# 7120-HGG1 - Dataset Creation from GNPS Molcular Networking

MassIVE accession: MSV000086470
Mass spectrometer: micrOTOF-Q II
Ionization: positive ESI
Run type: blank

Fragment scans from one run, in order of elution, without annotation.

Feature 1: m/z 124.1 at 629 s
124.1=1000|83.0=127|107.1=72

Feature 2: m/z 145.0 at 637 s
122.0=1000|124.0=497|103.9=280|132.0=191|105.9=91|134.0=80|145.0=67|143.1=47

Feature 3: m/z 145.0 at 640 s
122.0=1000|124.0=334|132.0=228|145.0=111|145.1=104|104.0=68|134.0=42|105.0=35

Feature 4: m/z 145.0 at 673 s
122.0=1000|124.0=291|132.0=285|103.9=93

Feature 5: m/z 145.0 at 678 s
122.0=1000|124.0=351|132.0=249|123.0=81|104.0=67|105.9=61

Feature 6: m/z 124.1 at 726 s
124.1=1000|83.1=83|107.1=45|84.1=20

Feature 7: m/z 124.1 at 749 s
124.1=1000|107.1=103|110.1=32|122.1=19

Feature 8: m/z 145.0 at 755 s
122.0=1000|124.0=473|132.0=133|103.9=98|64.9=63|123.0=42

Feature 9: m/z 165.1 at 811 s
124.1=1000|125.1=414|165.1=403|147.1=291|148.1=212|163.1=177|107.0=163|123.1=159|83.0=119|126.1=111|106.1=74|96.1=72|133.1=68|87.0=64|149.1=60|139.1=55|110.1=54|121.1=52

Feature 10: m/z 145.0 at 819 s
124.0=1000|134.9=233|116.5=226|116.0=175|115.0=172|124.5=117|116.9=100|117.5=78|133.0=73|125.0=70|125.5=67|106.0=56|108.5=53|123.0=49|135.5=34|115.5=33|107.5=32|95.0=29

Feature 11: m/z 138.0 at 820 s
117.5=1000|116.0=708|125.0=534|108.5=303|108.0=294|95.0=245|130.5=220|104.0=156|100.5=140|109.0=136|126.5=131|100.0=115|86.0=94|109.5=91|138.0=71|101.0=69|127.5=63|90.5=62

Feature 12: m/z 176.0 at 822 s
116.0=1000|117.5=989|125.0=705|108.5=521|146.0=359|107.0=167|126.5=151|99.5=124|95.0=117|104.0=116|117.0=99|126.0=87|118.5=82|116.5=78|86.0=68|118.0=68|109.5=59|125.5=56

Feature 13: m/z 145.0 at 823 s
124.0=1000|116.0=275|125.0=266|134.9=234|116.5=198|115.0=148|123.0=121|116.9=111|117.5=107|124.5=102|125.5=78|95.0=73|135.5=71|106.0=53|133.0=46|108.5=44|107.5=44|104.0=37

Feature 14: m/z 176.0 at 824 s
116.0=1000|117.5=938|125.0=717|108.5=464|146.0=354|126.5=134|107.0=124|95.0=120|99.5=115|104.0=103|118.5=95|117.0=81|126.0=76|86.0=61|116.5=59|118.0=59|138.5=54|125.5=52

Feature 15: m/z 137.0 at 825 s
117.5=1000|116.0=797|125.0=751|95.0=367|108.5=332|126.5=202|104.0=185|86.0=150|130.5=136|100.5=135|107.0=124|109.0=112|118.5=109|99.5=96|108.0=90|118.0=72|116.5=67|126.0=66

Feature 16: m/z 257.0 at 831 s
134.9=1000|153.0=637|197.0=587|178.9=266|169.0=263|116.0=214|150.9=126|117.0=125|147.0=113|215.0=106|146.0=87|125.0=82|126.0=68|120.9=68|154.0=65|117.5=52|118.5=52|101.0=49

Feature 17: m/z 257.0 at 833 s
134.9=1000|197.0=614|153.0=472|169.0=205|178.9=193|150.9=161|147.0=135|146.0=109|177.0=77|101.0=67|135.9=48|257.0=48|127.0=47|126.0=46|151.9=45|133.0=43|153.9=41|181.0=41

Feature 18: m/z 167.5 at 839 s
108.0=1000|138.0=573|130.5=445|124.0=412|100.5=296|109.5=184|117.0=158|101.0=148|116.5=148|134.9=145|145.0=145|109.0=138|129.0=118|108.5=113|152.9=110|125.0=104|110.5=94|125.5=93

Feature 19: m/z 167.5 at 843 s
108.0=1000|124.0=533|138.0=387|130.5=375|100.5=318|109.0=225|134.9=211|109.5=172|145.0=163|139.0=158|116.5=144|152.9=110|110.5=108|99.0=103|117.0=101|124.5=98|125.0=97|117.5=90

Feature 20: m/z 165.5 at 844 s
124.0=1000|145.0=420|134.9=334|108.0=310|116.5=257|154.0=234|152.9=206|130.5=185|109.5=162|146.5=149|138.0=147|133.0=145|116.9=136|115.0=133|125.5=114|146.0=110|100.5=108|125.0=90

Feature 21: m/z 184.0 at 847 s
124.0=1000|145.0=335|116.5=217|154.0=200|134.9=181|115.0=145|146.5=144|152.9=107|125.0=104|124.5=94|169.0=82|125.5=82|123.0=60|133.0=54|106.0=53|145.5=52|168.0=49|107.5=48

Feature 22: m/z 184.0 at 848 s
124.0=1000|145.0=352|116.5=211|154.0=205|134.9=203|146.5=143|115.0=105|152.9=104|125.5=102|169.0=99|124.5=79|125.0=79|133.0=65|106.0=62|145.5=53|123.0=53|146.0=50|137.5=50

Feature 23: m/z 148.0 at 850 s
125.0=1000|116.0=728|117.5=508|124.0=353|126.5=302|95.0=231|108.5=224|107.0=218|118.5=173|125.5=157|100.5=147|138.0=141|146.0=141|127.5=137|118.0=133|116.5=131|126.0=118|86.0=98

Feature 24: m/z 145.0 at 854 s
124.0=1000|134.9=360|115.0=333|116.5=315|125.0=190|125.5=168|116.0=146|116.9=99|108.5=89|106.0=88|117.5=83|124.5=78|123.0=77|135.5=73|133.0=67|126.5=63|86.0=56|115.5=53

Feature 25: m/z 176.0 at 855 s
117.5=1000|125.0=952|116.0=900|146.0=430|108.5=396|95.0=215|126.5=157|104.0=134|101.0=119|126.0=109|147.0=100|99.5=94|117.0=91|107.0=90|116.5=77|118.5=70|118.0=58|125.5=55

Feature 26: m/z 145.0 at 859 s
124.0=1000|134.9=367|116.5=252|125.0=229|115.0=174|126.5=125|116.9=123|95.0=122|116.0=118|104.0=92|125.5=82|133.0=75|124.5=68|108.5=67|135.5=62|126.0=56|115.5=47|122.0=46

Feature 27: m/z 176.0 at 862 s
117.5=1000|116.0=945|125.0=939|108.5=441|146.0=281|95.0=178|126.0=178|107.0=176|126.5=176|101.0=150|116.5=135|104.0=120|99.5=113|86.0=78|118.5=76|147.0=65|125.5=60|129.0=58

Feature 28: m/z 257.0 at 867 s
135.0=1000|197.0=708|153.0=404|178.9=289|146.0=187|136.9=174|147.0=132|138.5=114|198.0=110|169.0=100|154.0=99|215.0=97|150.9=94|165.9=77|219.0=63|108.5=62|173.0=62|177.0=62

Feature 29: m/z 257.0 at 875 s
134.9=1000|153.0=828|197.0=527|178.9=333|151.0=301|169.0=165|125.5=144|147.0=130|125.0=103|220.0=103|195.0=100|198.5=98|133.5=96|128.5=86|198.9=80|140.9=77|226.0=77|147.5=75

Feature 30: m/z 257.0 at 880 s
135.0=1000|197.0=905|153.0=552|178.9=360|169.0=256|101.0=240|125.0=234|147.0=161|138.0=153|146.0=107|178.1=103|179.9=91|116.5=89|139.0=89|228.1=89|132.9=87|198.0=87|148.0=85

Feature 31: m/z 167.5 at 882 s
108.0=1000|138.0=572|130.5=411|100.5=350|109.5=258|124.0=244|117.0=233|109.0=218|145.0=153|108.5=128|146.5=120|131.5=112|139.0=109|100.0=109|101.0=97|131.0=97|116.5=91|125.5=88

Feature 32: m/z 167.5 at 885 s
108.0=1000|130.5=611|138.0=600|100.5=417|124.0=338|109.5=253|109.0=212|110.5=177|108.5=167|134.9=163|138.5=147|131.5=105|146.0=87|139.0=85|101.5=84|118.5=84|115.0=83|107.5=81

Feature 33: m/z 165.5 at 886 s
124.0=1000|108.0=608|138.0=542|130.5=386|134.9=328|145.0=307|116.5=235|109.5=218|100.5=206|152.9=200|125.5=200|154.0=176|123.0=169|115.0=135|146.5=134|109.0=126|116.9=123|137.5=108

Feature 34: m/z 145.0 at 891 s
124.0=1000|116.0=348|134.9=341|125.0=302|117.5=282|116.5=226|116.9=170|125.5=157|115.0=131|123.0=97|135.5=95|133.0=91|86.0=87|95.0=77|108.5=75|136.5=65|145.0=62|124.5=57

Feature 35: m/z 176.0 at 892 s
117.5=1000|116.0=957|125.0=762|108.5=401|146.0=361|104.0=197|126.5=174|107.0=145|95.0=141|118.5=124|101.0=98|99.5=85|118.0=84|117.0=77|126.0=73|127.5=71|116.5=66|125.5=46

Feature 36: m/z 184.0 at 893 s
124.0=1000|145.0=399|116.5=255|134.9=227|154.0=191|115.0=174|146.5=109|169.0=109|152.9=106|125.5=96|125.0=89|146.0=80|124.5=70|123.0=68|133.0=67|116.9=61|145.5=55|123.5=53

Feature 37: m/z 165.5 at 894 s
124.0=1000|108.0=403|145.0=402|116.5=319|146.5=241|138.0=212|134.9=202|115.0=181|154.0=152|109.5=139|125.5=112|124.5=102|100.5=99|133.0=98|153.0=91|125.0=89|152.9=84|116.9=82

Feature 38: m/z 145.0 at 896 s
124.0=1000|134.9=389|116.0=258|115.0=231|125.0=225|117.5=215|116.5=212|125.5=192|108.5=167|126.5=137|124.5=123|145.0=114|116.9=92|133.0=87|106.0=81|95.0=71|118.0=59|126.0=55

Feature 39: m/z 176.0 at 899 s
117.5=1000|116.0=818|125.0=663|108.5=357|146.0=259|95.0=150|126.5=118|101.0=82|107.0=79|99.5=75|126.0=71|104.0=68|118.0=65|116.5=58|125.5=53|118.5=49|117.0=47|98.0=46
